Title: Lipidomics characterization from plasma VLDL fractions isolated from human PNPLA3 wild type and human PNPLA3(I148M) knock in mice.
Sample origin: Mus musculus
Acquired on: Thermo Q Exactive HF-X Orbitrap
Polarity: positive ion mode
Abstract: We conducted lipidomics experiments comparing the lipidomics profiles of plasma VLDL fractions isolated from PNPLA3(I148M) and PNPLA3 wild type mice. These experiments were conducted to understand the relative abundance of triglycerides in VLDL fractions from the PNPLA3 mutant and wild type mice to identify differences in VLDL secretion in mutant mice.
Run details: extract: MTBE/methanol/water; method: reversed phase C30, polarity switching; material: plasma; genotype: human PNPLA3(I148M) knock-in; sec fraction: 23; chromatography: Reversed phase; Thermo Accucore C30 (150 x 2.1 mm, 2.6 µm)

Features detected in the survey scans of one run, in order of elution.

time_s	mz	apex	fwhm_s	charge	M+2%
868	538.5391	1.8e5	10	-	-
869	1068.9430	5.6e5	11	1	33
869	1041.9292	4.8e5	12	-	-
869	809.6539	2.8e5	7	-	-
869	998.8881	2.8e5	10	1	-
869	1096.9716	2.6e5	11	1	83
869	790.5885	2.0e5	4	-	-
869	246.2143	1.9e5	9	-	-
869	1053.9280	1.9e5	7	-	-
869	665.5999	1.7e5	10	-	-
869	246.2218	1.4e5	9	-	-
869	251.4664	1.2e5	10	-	-
870	1158.0129	3.6e5	9	1	-
870	1067.9440	3.1e5	9	-	-
870	245.9633	2.8e5	9	-	-
870	513.4198	2.3e5	36	-	-
870	245.9712	1.8e5	7	-	-
870	251.4589	1.6e5	11	-	-
870	251.7098	1.2e5	10	-	-
871	1003.8413	5.1e5	13	1	-
871	981.8607	4.9e5	11	1	-
871	381.3405	1.4e5	11	-	-
871	213.1711	1.4e5	75	-	-
871	225.1645	1.3e5	13	-	-
872	302.2337	1.2e5	8	-	-
873	420.3321	1.7e5	188	-	-
874	1051.9720	2.4e5	9	1	-
874	280.0967	1.9e5	81	-	-
874	961.8911	1.7e5	6	-	-
874	1007.9428	2.8e5	10	1	-
874	1113.9679	1.6e5	9	-	-
874	541.4511	1.5e5	178	-	-
874	269.1606	1.4e5	7	-	-
875	745.6566	4.1e5	27	1	-
875	988.8988	3.1e5	10	-	-
875	1022.9624	2.3e5	7	1	-
875	1021.9613	2.0e5	7	-	-
875	1048.9743	1.6e5	9	-	-
875	506.5135	1.6e5	5	-	-
875	437.3609	1.5e5	100	-	-
875	409.2549	1.3e5	23	-	-
875	280.1761	1.3e5	17	-	-
875	328.2846	1.2e5	11	-	-
875	321.2399	1.2e5	9	-	-
876	212.1587	2.3e5	67	-	-
876	412.7776	2.1e5	7	-	-
876	265.0035	1.7e5	100	-	-
876	309.1306	1.7e5	103	-	-
876	770.6907	1.5e5	20	-	-
876	453.3983	1.4e5	86	-	-
876	551.2413	1.3e5	4	-	-
876	392.2879	1.2e5	13	-	-
876	245.1359	1.2e5	24	-	-
877	274.2014	1.6e5	184	-	-
877	313.1620	1.6e5	64	-	-
877	257.1608	1.6e5	157	-	-
877	240.1706	1.4e5	27	-	-
877	512.3014	1.4e5	73	-	-
877	595.5235	1.1e5	14	-	-
878	557.4461	1.6e5	161	-	-
878	786.4925	1.4e5	6	-	-
878	381.1498	1.2e5	11	-	-
878	207.1493	1.2e5	15	-	-
879	786.5165	4.7e5	11	1	-
879	786.5332	3.4e5	10	-	-
879	814.7155	1.4e5	19	-	-
879	714.6594	1.3e5	9	-	-
879	293.2089	1.2e5	21	-	-
879	494.4766	1.2e5	11	-	-
879	266.1475	1.1e5	17	-	-
880	228.1456	1.3e5	63	-	-
880	246.1204	1.1e5	14	-	-
880	743.6766	1.1e5	6	-	-
881	601.4724	1.6e5	83	-	-
881	740.5796	1.3e5	11	-	-
881	356.2853	1.3e5	10	-	-
882	560.5252	2.6e5	15	-	-
882	550.5394	1.7e5	106	-	-
882	266.1386	1.3e5	6	-	-
882	679.6349	1.2e5	5	-	-
882	311.1449	1.2e5	8	-	-
882	647.5592	3.8e5	11	1	-
882	264.1811	1.3e5	11	-	-
882	238.1660	1.2e5	7	-	-
883	331.2093	1.3e5	16	-	-
883	225.1962	1.1e5	8	-	-
884	684.5573	2.2e5	7	1	-
884	327.1777	1.7e5	187	-	-
884	625.5773	1.5e5	9	-	-
886	211.0927	1.8e5	294	-	-
888	818.6071	1.6e5	9	-	-
889	226.1743	5.3e5	441	-	-
889	226.0993	1.4e5	13	-	-
889	723.5143	1.2e5	20	-	-
890	496.3853	1.2e5	21	-	-
890	679.6356	1.2e5	11	-	-
890	848.6181	2.1e5	11	1	-
892	421.3519	1.5e5	96	-	-
892	215.1756	1.2e5	29	-	-
892	221.1012	1.1e5	6	-	-
893	209.1649	1.1e5	13	-	-
894	744.5547	5.7e5	8	1	-
894	294.9388	1.2e5	14	-	-
895	824.6175	1.6e5	12	-	-
895	665.6001	1.1e5	13	-	-
896	645.4985	1.2e5	31	-	-
897	216.1456	1.3e5	5	-	-
897	353.1935	1.2e5	14	-	-
897	251.1254	1.1e5	20	-	-
898	214.1802	1.3e5	20	-	-
899	294.2279	1.2e5	15	-	-
899	235.1301	2.2e5	446	-	-
899	532.5304	1.7e5	26	-	-
899	235.1916	1.3e5	24	-	-
900	323.1455	1.6e5	55	-	-
900	222.1349	1.4e5	53	-	-
900	432.2384	1.2e5	22	-	-
901	774.6014	5.4e5	13	1	-
901	836.6173	4.5e5	10	1	29
901	811.2493	3.5e5	6	1	48
901	829.2598	2.7e5	7	1	46
901	335.2555	1.2e5	9	-	-
901	378.3210	1.2e5	14	-	-
902	266.1967	1.4e5	76	-	-
902	307.2491	1.4e5	78	-	-
903	203.1503	1.5e5	23	-	-
903	366.1396	1.4e5	27	-	-
903	429.3190	1.3e5	25	-	-
903	240.1707	1.3e5	16	-	-
903	266.1385	1.2e5	13	-	-
904	820.6240	3.1e5	13	1	-
904	542.4272	1.4e5	40	-	-
904	835.6067	1.2e5	10	-	-
905	696.6506	2.6e5	8	1	-
905	432.2806	1.6e5	293	-	-
908	297.2035	1.6e5	245	-	-
908	339.2140	1.3e5	74	-	-
908	267.1930	1.2e5	46	-	-
909	251.2231	1.2e5	79	-	-
910	231.1351	1.3e5	30	-	-
910	801.6206	1.2e5	13	-	-
911	202.1438	3.3e5	225	-	-
911	794.6067	1.6e5	9	-	-
911	228.1168	1.3e5	59	-	-
911	341.2300	1.1e5	22	-	-
912	660.5565	2.6e5	5	-	-
914	719.6504	1.7e5	121	-	-
914	240.1531	1.4e5	28	-	-
915	720.5904	3.5e5	15	-	-
915	496.3853	1.3e5	25	-	-
915	340.3324	1.1e5	27	-	-
916	824.6171	5.3e5	12	1	-
916	679.6353	1.3e5	34	-	-
917	392.2881	1.1e5	10	-	-
917	216.1596	1.1e5	15	-	-
918	378.3210	1.2e5	10	-	-
918	430.3643	1.2e5	25	-	-
920	240.1810	1.1e5	33	-	-
922	208.1333	1.2e5	19	-	-
922	1042.9286	1.2e5	4	-	-
922	235.1916	1.1e5	17	-	-
924	240.1900	1.2e5	52	-	-
925	1011.9075	1.2e5	4	-	-
925	207.1493	1.1e5	44	-	-
926	313.9963	1.3e5	32	-	-
926	241.0697	1.2e5	14	-	-
926	211.1441	1.2e5	21	-	-
926	203.1504	1.1e5	9	-	-
927	271.1765	1.2e5	35	-	-
928	752.5599	3.0e5	8	1	-
928	542.4270	1.4e5	27	-	-
928	251.1254	1.3e5	44	-	-
928	245.1363	1.2e5	22	-	-
929	261.0658	5.5e5	102	-	-
929	242.0348	2.8e5	27	-	-
929	275.1172	1.9e5	36	-	-
929	243.0194	1.2e5	12	-	-
929	215.1756	1.2e5	31	-	-
929	201.0083	1.1e5	5	-	-
930	838.6322	2.5e5	12	1	-
930	797.6255	2.0e5	14	-	-
931	294.2278	1.2e5	18	-	-
933	796.6220	3.4e5	14	-	-
933	452.3584	1.4e5	72	-	-
934	610.5411	1.6e5	7	-	-
934	309.1307	1.3e5	39	-	-
934	293.2087	1.2e5	46	-	-
934	338.2174	1.2e5	78	-	-
934	216.1457	1.2e5	29	-	-
934	546.2856	1.2e5	44	-	-
935	641.5121	1.8e5	4	-	-
935	1033.8892	1.6e5	15	-	-
937	245.1721	1.9e5	188	-	-
937	521.4545	1.6e5	12	-	-
937	428.3888	1.5e5	15	-	-
937	233.1536	1.1e5	12	-	-
937	356.9094	1.1e5	57	-	-
938	1011.9069	2.6e5	11	1	-
938	665.5997	1.3e5	32	-	-
939	261.2424	1.1e5	6	-	-
